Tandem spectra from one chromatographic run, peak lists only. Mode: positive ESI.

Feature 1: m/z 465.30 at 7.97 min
465.30 / 100; 463.30 / 32; 463.38 / 11; 394.00 / 11; 399.49 / 11; 266.17 / 9; 187.11 / 8; 135.06 / 8; 140.10 / 8; 164.10 / 8; 380.84 / 8; 244.97 / 8; 445.79 / 8; 383.31 / 8

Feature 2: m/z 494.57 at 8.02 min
494.57 / 100; 288.92 / 22; 492.52 / 16; 220.93 / 10; 492.55 / 10; 226.95 / 9; 377.90 / 8; 492.30 / 7; 140.06 / 7; 194.05 / 7; 452.32 / 7; 396.31 / 7; 370.88 / 7; 163.14 / 7

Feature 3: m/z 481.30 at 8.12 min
481.29 / 100; 302.34 / 12; 301.13 / 10; 428.50 / 10; 263.18 / 10; 355.23 / 9; 399.28 / 9; 479.27 / 9; 131.04 / 9; 383.21 / 9; 463.30 / 9; 439.34 / 8; 143.08 / 8; 434.31 / 8

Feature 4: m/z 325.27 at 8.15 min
325.27 / 100; 323.21 / 8; 267.14 / 7; 325.21 / 7; 286.31 / 7; 325.17 / 7; 253.20 / 7; 304.90 / 7; 283.13 / 7; 313.18 / 7; 135.12 / 7; 260.81 / 7; 323.09 / 7; 251.17 / 6

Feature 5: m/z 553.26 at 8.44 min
553.26 / 100; 486.89 / 15; 288.92 / 14; 438.17 / 11; 226.95 / 11; 430.77 / 10; 507.50 / 10; 350.91 / 10; 312.04 / 9; 447.23 / 9; 381.29 / 9; 416.32 / 8; 300.91 / 8; 369.84 / 8

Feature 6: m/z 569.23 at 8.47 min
569.23 / 100; 430.92 / 15; 226.95 / 14; 362.93 / 8; 461.25 / 7; 486.78 / 6; 441.90 / 6; 432.96 / 5; 478.81 / 5; 140.07 / 5; 155.03 / 5; 259.03 / 5; 102.01 / 5; 485.79 / 5

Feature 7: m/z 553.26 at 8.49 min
553.25 / 100; 452.85 / 6; 537.00 / 5; 419.17 / 5; 356.90 / 5; 350.89 / 5; 538.00 / 5; 539.53 / 5; 226.95 / 4; 311.25 / 4; 362.91 / 4; 510.79 / 4; 550.81 / 4; 337.22 / 4

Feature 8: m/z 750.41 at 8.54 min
709.38 / 100; 711.38 / 43; 710.38 / 31; 712.38 / 21; 693.35 / 10; 750.42 / 10; 226.95 / 9; 519.17 / 8; 713.39 / 7; 135.00 / 7; 598.78 / 7; 642.72 / 7; 711.53 / 7; 309.19 / 6

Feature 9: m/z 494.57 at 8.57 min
494.57 / 100; 288.92 / 16; 226.95 / 8; 445.04 / 6; 494.35 / 5; 381.26 / 4; 461.77 / 4; 491.36 / 4; 373.16 / 4; 465.85 / 4; 380.85 / 4; 454.34 / 4; 340.24 / 4; 299.17 / 4

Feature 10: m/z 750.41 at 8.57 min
709.38 / 100; 711.38 / 61; 710.38 / 40; 712.37 / 37; 713.37 / 13; 242.91 / 9; 694.36 / 7; 747.89 / 7; 750.39 / 7; 355.22 / 7; 404.86 / 7; 580.80 / 7; 544.89 / 7; 701.95 / 7

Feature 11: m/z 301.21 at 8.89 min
301.21 / 100; 258.25 / 19; 240.24 / 11; 257.24 / 9; 230.93 / 9; 301.17 / 8; 92.98 / 7; 116.83 / 6; 229.08 / 6; 221.62 / 6; 291.18 / 6; 190.10 / 6; 258.32 / 6; 111.12 / 5

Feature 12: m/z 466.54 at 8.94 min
466.53 / 100; 463.27 / 29; 464.30 / 15; 427.16 / 9; 423.75 / 7; 272.14 / 7; 384.23 / 7; 349.53 / 7; 418.85 / 7; 135.05 / 6; 359.20 / 6; 430.30 / 6; 377.87 / 6; 140.91 / 5

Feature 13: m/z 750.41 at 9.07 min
709.38 / 100; 710.38 / 53; 711.38 / 32; 712.38 / 17; 693.35 / 9; 750.54 / 7; 750.40 / 6; 694.38 / 6; 713.39 / 5; 653.32 / 4; 694.34 / 4; 476.84 / 3; 226.95 / 3; 344.85 / 3

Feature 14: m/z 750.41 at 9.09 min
709.38 / 100; 710.39 / 68; 711.38 / 38; 712.38 / 24; 713.39 / 9; 656.32 / 4; 694.36 / 4; 337.10 / 3; 226.96 / 3; 523.22 / 3; 709.51 / 3; 335.07 / 3; 441.29 / 3

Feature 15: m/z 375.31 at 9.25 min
375.30 / 100; 251.18 / 16; 363.33 / 8; 250.17 / 8; 157.10 / 7; 179.09 / 7; 375.25 / 7; 158.97 / 7; 220.12 / 7; 226.95 / 6; 207.13 / 6; 236.15 / 6; 191.01 / 6; 209.13 / 6

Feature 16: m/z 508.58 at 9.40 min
508.58 / 100; 506.56 / 14; 267.69 / 9; 443.00 / 9; 414.78 / 8; 505.80 / 8; 377.24 / 8; 473.28 / 8; 172.12 / 7; 262.91 / 7; 489.01 / 7; 467.18 / 7; 260.89 / 7; 352.90 / 7

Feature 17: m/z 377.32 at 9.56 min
377.32 / 100; 157.10 / 25; 155.08 / 15; 159.12 / 12; 65.89 / 10; 183.13 / 9; 197.13 / 9; 238.17 / 8; 142.08 / 7; 128.06 / 7; 149.13 / 7; 171.13 / 7; 228.14 / 7; 260.89 / 7

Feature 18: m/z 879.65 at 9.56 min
451.32 / 100; 452.32 / 24; 879.64 / 18; 470.34 / 11; 469.32 / 9; 453.32 / 9; 186.11 / 9; 440.32 / 8; 537.26 / 8; 226.96 / 7; 339.08 / 7; 434.85 / 7; 324.89 / 7; 449.35 / 7

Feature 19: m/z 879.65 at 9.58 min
451.32 / 100; 879.65 / 30; 226.95 / 20; 452.32 / 20; 469.33 / 16; 468.54 / 10; 471.34 / 10; 453.32 / 10; 430.95 / 9; 451.01 / 9; 593.29 / 9; 552.46 / 9; 796.34 / 9; 467.32 / 8

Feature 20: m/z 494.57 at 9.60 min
494.56 / 100; 451.31 / 14; 452.32 / 5; 288.92 / 4; 226.95 / 4; 492.55 / 2; 469.33 / 2; 453.33 / 2; 494.48 / 1; 471.33 / 1; 362.93 / 1; 270.31 / 1; 235.24 / 1; 133.06 / 1

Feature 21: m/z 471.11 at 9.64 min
471.10 / 100; 172.11 / 24; 116.05 / 21; 200.95 / 10; 208.08 / 9; 286.03 / 8; 471.33 / 8; 358.00 / 7; 116.41 / 7; 468.54 / 7; 235.14 / 6; 174.11 / 6; 452.31 / 6; 226.95 / 5

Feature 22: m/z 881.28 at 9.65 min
471.11 / 100; 473.10 / 58; 172.11 / 36; 474.10 / 29; 475.10 / 21; 472.11 / 20; 226.95 / 13; 522.59 / 12; 477.09 / 12; 828.78 / 11; 839.43 / 11; 453.33 / 11; 437.35 / 10; 746.26 / 9

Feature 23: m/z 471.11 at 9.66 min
471.10 / 100; 172.11 / 23; 116.05 / 8; 471.33 / 7; 468.54 / 6; 288.03 / 6; 268.04 / 6; 404.83 / 4; 404.11 / 4; 336.93 / 4; 373.90 / 4; 468.31 / 4; 469.31 / 4; 470.88 / 4

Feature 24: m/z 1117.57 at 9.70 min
471.10 / 100; 473.10 / 69; 472.11 / 26; 475.10 / 24; 474.11 / 15; 172.11 / 13; 594.26 / 9; 998.45 / 9; 474.17 / 9; 1028.74 / 9; 949.31 / 8; 85.72 / 8; 118.05 / 7; 967.22 / 7

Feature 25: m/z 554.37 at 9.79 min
554.37 / 100; 226.95 / 18; 552.39 / 13; 543.88 / 10; 408.24 / 9; 488.47 / 8; 277.17 / 8; 412.91 / 8; 167.14 / 7; 367.79 / 7; 551.90 / 7; 431.49 / 7; 441.08 / 7; 195.06 / 7

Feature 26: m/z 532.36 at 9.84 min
532.36 / 100; 226.95 / 17; 467.35 / 13; 232.13 / 10; 264.93 / 9; 395.23 / 9; 450.30 / 9; 468.37 / 9; 270.34 / 8; 529.88 / 8; 298.67 / 8; 320.59 / 8; 494.76 / 8; 134.09 / 8

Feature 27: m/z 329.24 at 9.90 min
329.24 / 100; 285.27 / 12; 286.28 / 9; 287.31 / 9; 326.07 / 8; 258.89 / 8; 267.28 / 7; 255.42 / 7; 257.25 / 7; 94.51 / 7; 287.00 / 7; 97.10 / 7; 268.26 / 7; 157.86 / 6

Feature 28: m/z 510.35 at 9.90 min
508.58 / 100; 510.35 / 52; 510.58 / 13; 397.23 / 12; 510.54 / 11; 510.48 / 11; 184.89 / 9; 424.92 / 9; 500.35 / 9; 510.64 / 9; 471.11 / 8; 473.13 / 8; 373.58 / 7; 306.88 / 7

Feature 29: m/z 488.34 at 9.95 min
488.33 / 100; 488.39 / 10; 488.48 / 10; 188.10 / 9; 352.90 / 9; 343.22 / 9; 423.30 / 9; 384.82 / 8; 447.32 / 8; 226.95 / 8; 411.26 / 8; 232.63 / 7; 292.96 / 7; 241.01 / 7

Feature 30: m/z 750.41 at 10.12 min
709.38 / 100; 711.38 / 40; 710.38 / 40; 712.38 / 16; 693.35 / 3

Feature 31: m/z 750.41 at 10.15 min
709.38 / 100; 710.38 / 50; 711.38 / 48; 712.38 / 21; 693.35 / 7; 713.39 / 3

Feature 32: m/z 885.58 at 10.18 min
494.56 / 100; 495.30 / 90; 495.56 / 67; 496.30 / 49; 413.27 / 24; 414.27 / 24; 496.57 / 23; 393.30 / 22; 430.91 / 16; 885.59 / 14; 497.30 / 12; 656.74 / 12; 415.27 / 10; 158.96 / 9

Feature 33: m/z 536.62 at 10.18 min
495.30 / 100; 536.61 / 55; 496.30 / 51; 497.30 / 12; 494.57 / 9; 316.80 / 9; 533.84 / 9; 314.80 / 8; 513.34 / 8; 533.32 / 8; 492.83 / 8; 208.13 / 8; 336.92 / 8; 472.91 / 8

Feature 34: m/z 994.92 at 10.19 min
522.60 / 100; 523.60 / 36; 992.86 / 14; 524.61 / 12; 994.90 / 11; 293.21 / 10; 855.89 / 10; 358.12 / 10; 865.82 / 9; 890.25 / 8; 928.17 / 8; 242.94 / 8; 378.89 / 8; 787.84 / 8

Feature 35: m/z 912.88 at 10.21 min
522.60 / 100; 523.59 / 63; 226.95 / 27; 430.91 / 13; 451.38 / 12; 525.60 / 10; 217.09 / 10; 158.96 / 8; 270.03 / 8; 316.93 / 7; 480.56 / 7; 249.18 / 7; 366.78 / 7; 909.60 / 7

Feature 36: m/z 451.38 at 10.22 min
451.38 / 100; 413.26 / 12; 430.91 / 8; 301.13 / 7; 451.25 / 7; 193.39 / 7; 318.16 / 6; 383.02 / 6; 238.11 / 6; 448.29 / 6; 271.21 / 6; 387.10 / 6; 408.29 / 6; 449.29 / 6

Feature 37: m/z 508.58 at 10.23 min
508.58 / 100; 226.95 / 9; 505.32 / 6; 467.35 / 6; 284.81 / 5; 157.70 / 5; 505.47 / 5; 257.30 / 5; 485.35 / 5; 371.16 / 4; 377.22 / 4; 376.87 / 4; 227.95 / 4; 271.31 / 4

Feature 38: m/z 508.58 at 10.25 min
508.58 / 100; 467.35 / 8; 306.90 / 7; 181.10 / 6; 506.57 / 6; 226.95 / 6; 195.11 / 5; 270.32 / 5; 377.73 / 5; 256.31 / 4; 290.55 / 4; 278.06 / 4; 413.27 / 4; 466.33 / 4

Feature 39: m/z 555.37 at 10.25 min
555.36 / 100; 280.89 / 15; 552.64 / 14; 420.25 / 11; 226.95 / 10; 516.93 / 10; 354.89 / 9; 440.88 / 9; 553.44 / 9; 244.85 / 9; 284.81 / 8; 555.42 / 7

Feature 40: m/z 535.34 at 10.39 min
226.95 / 100; 318.80 / 73; 265.98 / 67; 471.81 / 65; 429.15 / 64; 280.86 / 61; 495.31 / 56; 533.38 / 56; 535.33 / 56; 362.94 / 55; 264.93 / 53; 284.34 / 53; 158.96 / 52; 496.30 / 52

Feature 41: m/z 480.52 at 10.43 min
480.52 / 100; 228.23 / 6; 441.29 / 5; 256.26 / 4; 441.13 / 4; 298.31 / 3; 478.50 / 3; 400.80 / 3; 437.35 / 3; 478.23 / 3; 478.54 / 3; 366.92 / 3; 480.24 / 3; 226.94 / 3

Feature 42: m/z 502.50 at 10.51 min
502.49 / 100; 226.95 / 12; 461.33 / 11; 184.89 / 10; 228.95 / 10; 179.25 / 9; 500.98 / 8; 414.81 / 8; 437.19 / 7; 320.86 / 7; 500.51 / 6; 74.72 / 6; 263.91 / 6; 457.82 / 6

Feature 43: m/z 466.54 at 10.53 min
466.53 / 100; 352.82 / 5; 425.17 / 4; 242.28 / 4; 466.34 / 4; 425.34 / 4; 466.61 / 4; 226.95 / 3; 184.90 / 3; 466.80 / 3; 318.99 / 3; 424.45 / 3; 227.96 / 3; 257.13 / 3

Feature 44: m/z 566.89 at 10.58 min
226.95 / 100; 362.93 / 80; 430.92 / 54; 158.96 / 22; 294.94 / 21; 564.60 / 15; 431.91 / 14; 227.95 / 11; 566.60 / 10; 566.89 / 8; 363.93 / 8; 296.89 / 8; 563.52 / 8; 552.77 / 8

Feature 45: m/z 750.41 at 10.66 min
709.38 / 100; 711.38 / 40; 710.38 / 39; 712.38 / 26; 693.34 / 5; 713.40 / 5; 226.95 / 5; 695.34 / 4; 750.41 / 4

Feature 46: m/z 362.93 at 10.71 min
226.95 / 100; 158.96 / 81; 361.34 / 11; 363.23 / 10; 362.68 / 9; 252.88 / 8; 342.87 / 6; 263.20 / 5; 159.97 / 5; 363.17 / 5; 207.10 / 5; 227.09 / 5; 90.98 / 5; 238.91 / 4

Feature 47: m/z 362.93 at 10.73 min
226.95 / 100; 158.96 / 47; 361.23 / 7; 224.94 / 6; 363.24 / 6; 228.95 / 5; 288.20 / 5; 250.89 / 5; 362.69 / 4; 238.91 / 4; 153.81 / 4; 363.29 / 4; 158.02 / 4; 228.22 / 4

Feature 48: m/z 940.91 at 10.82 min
522.59 / 100; 523.60 / 36; 430.91 / 20; 362.92 / 17; 494.57 / 17; 226.95 / 14; 851.74 / 10; 158.96 / 10; 294.95 / 10; 729.27 / 9; 850.80 / 9; 718.72 / 9; 842.23 / 9; 871.78 / 9

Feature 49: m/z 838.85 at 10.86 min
226.95 / 100; 566.89 / 28; 362.93 / 27; 158.96 / 22; 430.91 / 15; 228.96 / 14; 498.91 / 14; 634.87 / 14; 567.87 / 13; 242.81 / 13; 702.87 / 12; 357.21 / 10; 531.87 / 9; 423.54 / 9

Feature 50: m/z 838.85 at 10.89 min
226.95 / 100; 702.87 / 46; 566.89 / 43; 430.91 / 20; 498.90 / 18; 362.93 / 18; 158.96 / 13; 227.95 / 11; 242.93 / 11; 636.88 / 11; 567.88 / 10; 632.92 / 10; 769.81 / 10; 415.25 / 10

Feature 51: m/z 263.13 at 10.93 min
263.13 / 100; 261.13 / 38; 263.16 / 24; 180.99 / 12; 128.96 / 8; 188.16 / 8; 211.62 / 8; 185.98 / 7; 252.87 / 7; 263.20 / 7; 229.86 / 7; 137.08 / 7; 99.75 / 6; 242.87 / 5

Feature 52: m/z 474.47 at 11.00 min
474.46 / 100; 472.49 / 24; 474.10 / 16; 226.95 / 12; 472.10 / 9; 471.33 / 8; 474.80 / 8; 472.33 / 7; 200.95 / 7; 172.11 / 6; 474.31 / 6; 471.10 / 6; 336.92 / 5; 472.85 / 5

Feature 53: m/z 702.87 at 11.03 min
430.91 / 100; 226.95 / 57; 566.89 / 29; 362.93 / 29; 498.91 / 21; 158.96 / 11; 432.92 / 8; 294.94 / 7; 499.90 / 7; 431.92 / 6; 702.88 / 6; 159.97 / 6; 286.32 / 6; 472.92 / 5

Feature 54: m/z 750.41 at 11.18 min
709.38 / 100; 711.38 / 56; 710.38 / 49; 712.38 / 42; 226.95 / 20; 158.97 / 11; 653.31 / 11; 747.85 / 9; 746.83 / 9; 387.21 / 8; 710.48 / 8; 713.38 / 7; 90.98 / 7; 697.18 / 7

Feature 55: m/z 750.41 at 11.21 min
709.38 / 100; 710.38 / 56; 711.38 / 51; 693.36 / 23; 226.95 / 20; 713.38 / 14; 712.38 / 13; 747.85 / 8; 516.99 / 8; 430.91 / 8; 388.84 / 7; 709.47 / 7; 712.92 / 7; 362.86 / 6

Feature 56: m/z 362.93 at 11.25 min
226.95 / 100; 158.96 / 70; 361.19 / 6; 363.25 / 5; 263.13 / 5; 227.95 / 5; 332.92 / 4; 159.97 / 3; 84.80 / 3; 90.99 / 3; 320.85 / 3

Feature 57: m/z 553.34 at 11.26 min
497.28 / 100; 498.28 / 22; 499.28 / 20; 550.59 / 14; 553.61 / 14; 551.61 / 13; 226.95 / 13; 497.79 / 8; 158.96 / 8; 485.52 / 8; 441.30 / 8; 442.21 / 8; 551.53 / 8; 228.95 / 8

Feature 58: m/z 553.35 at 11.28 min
497.28 / 100; 498.28 / 29; 441.21 / 18; 499.28 / 8; 538.31 / 6; 550.61 / 5; 501.57 / 4; 459.80 / 3; 442.23 / 3; 551.63 / 3; 553.39 / 3; 271.30 / 3; 158.95 / 3; 482.29 / 3

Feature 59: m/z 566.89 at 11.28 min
226.95 / 100; 362.92 / 96; 430.91 / 57; 158.96 / 41; 566.62 / 22; 294.94 / 20; 431.91 / 16; 227.95 / 15; 363.93 / 14; 97.26 / 12; 362.98 / 11; 566.58 / 10; 533.82 / 10; 364.96 / 9

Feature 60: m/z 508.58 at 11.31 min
508.58 / 100; 465.37 / 12; 506.57 / 7; 270.31 / 5; 256.31 / 5; 371.16 / 4; 466.38 / 4; 441.30 / 4; 284.29 / 3; 491.86 / 3; 301.20 / 3; 254.29 / 3; 447.28 / 3; 258.83 / 3

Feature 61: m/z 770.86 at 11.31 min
226.95 / 100; 498.90 / 41; 566.88 / 28; 158.96 / 22; 362.93 / 14; 430.91 / 12; 634.87 / 12; 431.00 / 9; 566.98 / 9; 431.06 / 8; 220.43 / 7; 195.00 / 7; 198.97 / 7; 227.95 / 7

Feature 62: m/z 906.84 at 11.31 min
465.37 / 100; 226.95 / 43; 466.37 / 34; 702.86 / 18; 362.92 / 15; 770.84 / 11; 467.39 / 8; 566.89 / 8; 634.87 / 7; 430.91 / 7; 537.24 / 7; 494.56 / 6; 539.25 / 6; 904.57 / 6

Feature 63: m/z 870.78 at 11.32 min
226.95 / 100; 430.91 / 28; 158.96 / 24; 498.90 / 21; 566.88 / 20; 634.88 / 20; 867.57 / 20; 362.92 / 18; 496.97 / 13; 868.58 / 12; 599.85 / 12; 702.87 / 11; 867.69 / 11; 446.80 / 11

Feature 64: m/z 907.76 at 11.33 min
465.37 / 100; 226.95 / 50; 466.38 / 29; 430.91 / 28; 770.85 / 27; 702.87 / 23; 907.76 / 22; 362.92 / 19; 634.88 / 15; 483.38 / 14; 498.89 / 14; 771.81 / 9; 467.38 / 9; 294.94 / 9

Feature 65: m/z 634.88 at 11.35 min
226.95 / 100; 362.93 / 74; 430.91 / 71; 158.96 / 30; 498.90 / 17; 294.94 / 14; 482.53 / 10; 634.87 / 9; 566.88 / 7; 431.91 / 7; 569.38 / 6; 632.48 / 6; 136.11 / 5; 434.69 / 5

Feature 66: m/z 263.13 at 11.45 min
263.12 / 100; 261.13 / 87; 135.05 / 12; 263.20 / 11; 180.99 / 11; 263.22 / 10; 184.89 / 10; 262.96 / 9; 217.12 / 8; 177.96 / 8; 144.03 / 7; 145.17 / 7; 205.16 / 7; 247.19 / 7

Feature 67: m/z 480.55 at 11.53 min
480.55 / 100; 441.29 / 25; 240.93 / 10; 437.34 / 9; 184.89 / 9; 315.07 / 9; 200.19 / 8; 254.27 / 8; 242.29 / 8; 469.68 / 8; 258.28 / 7; 461.40 / 7; 480.94 / 7; 259.03 / 7

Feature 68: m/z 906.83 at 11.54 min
226.95 / 100; 634.87 / 65; 702.86 / 49; 430.91 / 48; 770.85 / 40; 362.92 / 32; 566.88 / 30; 903.56 / 23; 158.96 / 22; 626.26 / 21; 498.90 / 20; 635.89 / 18; 494.57 / 17; 904.56 / 15

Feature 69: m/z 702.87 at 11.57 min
430.91 / 100; 226.95 / 78; 362.92 / 36; 498.90 / 24; 294.94 / 24; 566.89 / 23; 158.96 / 19; 634.87 / 7; 698.97 / 7; 432.92 / 7; 289.10 / 5; 431.91 / 5; 651.85 / 5; 363.93 / 5

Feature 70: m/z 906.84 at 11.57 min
226.95 / 100; 702.86 / 40; 770.85 / 21; 634.87 / 21; 565.25 / 19; 362.92 / 19; 566.89 / 14; 904.56 / 13; 607.24 / 12; 294.93 / 11; 626.27 / 10; 447.89 / 9; 771.86 / 9; 567.91 / 9

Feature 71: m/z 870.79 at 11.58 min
226.95 / 100; 566.89 / 38; 362.92 / 21; 430.92 / 19; 294.94 / 16; 498.90 / 16; 567.87 / 13; 462.95 / 11; 770.84 / 11; 388.85 / 10; 868.73 / 10; 488.81 / 9; 597.01 / 9; 686.77 / 9

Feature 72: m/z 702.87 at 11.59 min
430.91 / 100; 226.95 / 71; 362.92 / 39; 498.90 / 31; 158.96 / 22; 566.89 / 19; 634.87 / 11; 431.92 / 10; 294.94 / 9; 228.96 / 5; 498.97 / 5; 699.01 / 5; 227.95 / 5; 567.90 / 4

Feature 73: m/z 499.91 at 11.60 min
226.95 / 100; 158.96 / 38; 362.92 / 21; 227.95 / 15; 294.94 / 13; 496.57 / 11; 301.22 / 8; 252.88 / 6; 293.99 / 6; 497.57 / 6; 498.32 / 6; 312.70 / 6; 109.89 / 6; 497.39 / 5

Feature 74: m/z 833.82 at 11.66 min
226.95 / 100; 158.96 / 23; 430.91 / 23; 362.93 / 20; 634.87 / 14; 702.87 / 14; 703.25 / 11; 566.98 / 11; 810.88 / 11; 496.84 / 11; 533.32 / 11; 371.84 / 10; 227.96 / 10; 635.03 / 10

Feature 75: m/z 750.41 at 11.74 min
709.38 / 100; 710.39 / 34; 711.38 / 29; 712.39 / 20; 750.51 / 12; 226.95 / 11; 494.52 / 10; 747.85 / 9; 362.93 / 9; 494.56 / 8; 301.22 / 7; 746.55 / 7; 750.81 / 6; 746.84 / 6

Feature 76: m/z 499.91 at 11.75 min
226.95 / 100; 158.96 / 20; 362.92 / 19; 496.57 / 14; 227.96 / 12; 294.94 / 11; 184.89 / 8; 228.95 / 8; 497.57 / 7; 197.14 / 6; 146.12 / 5; 68.54 / 5; 499.78 / 5; 388.85 / 4

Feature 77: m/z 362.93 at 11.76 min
226.95 / 100; 158.96 / 44; 361.15 / 5; 227.95 / 5; 363.21 / 4; 159.97 / 4; 363.17 / 4; 90.98 / 4; 361.36 / 4; 363.24 / 4; 358.24 / 3; 361.19 / 3

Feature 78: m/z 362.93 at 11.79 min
226.95 / 100; 158.96 / 63; 227.95 / 11; 363.17 / 6; 361.15 / 5; 80.40 / 5; 361.33 / 4; 111.11 / 4; 145.73 / 3; 228.98 / 3; 199.99 / 3; 295.12 / 3; 361.20 / 3

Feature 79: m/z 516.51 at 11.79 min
516.51 / 100; 226.95 / 13; 348.97 / 12; 441.29 / 9; 513.47 / 9; 243.94 / 9; 513.42 / 9; 242.92 / 8; 311.92 / 8; 403.78 / 8; 514.53 / 8; 516.36 / 8; 361.23 / 8; 447.90 / 8

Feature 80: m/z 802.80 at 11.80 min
226.95 / 100; 430.91 / 29; 362.92 / 22; 634.88 / 17; 498.89 / 14; 146.12 / 12; 158.96 / 11; 174.93 / 11; 464.90 / 9; 488.88 / 9; 499.91 / 9; 642.83 / 9; 420.86 / 9; 326.87 / 9

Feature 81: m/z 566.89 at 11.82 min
226.95 / 100; 362.92 / 73; 430.91 / 32; 294.94 / 30; 158.96 / 27; 363.93 / 16; 566.58 / 15; 525.41 / 13; 566.62 / 12; 530.52 / 10; 526.44 / 10; 527.42 / 9; 227.95 / 7; 281.29 / 7

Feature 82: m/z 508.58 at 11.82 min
508.55 / 100; 508.58 / 92; 284.29 / 14; 256.26 / 8; 505.51 / 7; 226.95 / 6; 506.53 / 5; 110.09 / 4; 381.54 / 4; 354.36 / 4; 464.52 / 4; 158.96 / 4; 270.31 / 4; 316.80 / 3

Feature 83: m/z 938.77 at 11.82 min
226.95 / 100; 634.87 / 19; 158.96 / 15; 242.92 / 15; 566.90 / 14; 362.93 / 13; 363.93 / 13; 702.85 / 13; 936.68 / 12; 770.85 / 11; 354.74 / 10; 278.15 / 10; 362.97 / 10; 771.02 / 10

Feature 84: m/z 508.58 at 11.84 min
508.58 / 100; 508.54 / 56; 256.26 / 6; 506.55 / 5; 284.30 / 5; 407.92 / 5; 371.17 / 4; 441.29 / 3; 270.28 / 3; 471.71 / 3; 389.19 / 3; 307.02 / 3; 502.73 / 3; 505.52 / 3

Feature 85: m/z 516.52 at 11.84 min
516.51 / 100; 242.93 / 20; 226.95 / 16; 514.52 / 11; 158.97 / 8; 345.09 / 7; 473.71 / 7; 466.56 / 7; 383.16 / 7; 403.17 / 6; 516.60 / 6; 421.82 / 6; 516.46 / 6; 229.07 / 6

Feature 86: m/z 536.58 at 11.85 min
536.61 / 100; 536.58 / 54; 284.29 / 30; 533.33 / 14; 255.29 / 14; 494.53 / 12; 270.32 / 12; 430.91 / 12; 237.79 / 10; 520.57 / 10; 285.30 / 10; 470.32 / 10; 184.88 / 9; 336.92 / 9

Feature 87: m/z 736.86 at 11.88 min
226.95 / 100; 430.91 / 49; 158.96 / 13; 566.88 / 13; 736.48 / 11; 362.92 / 11; 498.90 / 11; 678.66 / 9; 468.17 / 9; 242.93 / 9; 463.21 / 9; 666.80 / 8; 540.77 / 8; 504.88 / 8

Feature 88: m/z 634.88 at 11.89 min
362.93 / 100; 226.95 / 97; 430.91 / 85; 498.90 / 27; 158.96 / 23; 363.93 / 11; 566.89 / 10; 431.91 / 7; 364.93 / 7; 130.16 / 6; 634.87 / 6; 294.94 / 5; 227.96 / 5; 502.88 / 5

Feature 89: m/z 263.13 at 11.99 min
263.12 / 100; 261.13 / 65; 45.46 / 7; 148.08 / 5; 230.87 / 5; 219.86 / 5; 263.06 / 4; 263.25 / 4

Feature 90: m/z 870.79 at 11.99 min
226.95 / 100; 566.88 / 22; 158.96 / 20; 868.56 / 17; 498.90 / 17; 362.92 / 16; 430.92 / 14; 692.83 / 12; 634.88 / 11; 867.55 / 11; 758.34 / 10; 596.43 / 10; 593.27 / 10; 443.31 / 10

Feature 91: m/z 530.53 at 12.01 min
226.95 / 100; 530.53 / 83; 528.54 / 19; 158.96 / 15; 362.93 / 11; 430.92 / 8; 521.39 / 8; 530.36 / 8; 530.60 / 8; 198.99 / 8; 242.92 / 7; 527.79 / 7; 183.53 / 7; 161.11 / 7

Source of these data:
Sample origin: Cyanobacteria
Acquired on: maXis
Preparation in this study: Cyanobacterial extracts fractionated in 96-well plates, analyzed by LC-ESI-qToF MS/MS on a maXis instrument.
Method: LC-ESI-qToF MS/MS, maXis
Data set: Cyanobacteria
Accession: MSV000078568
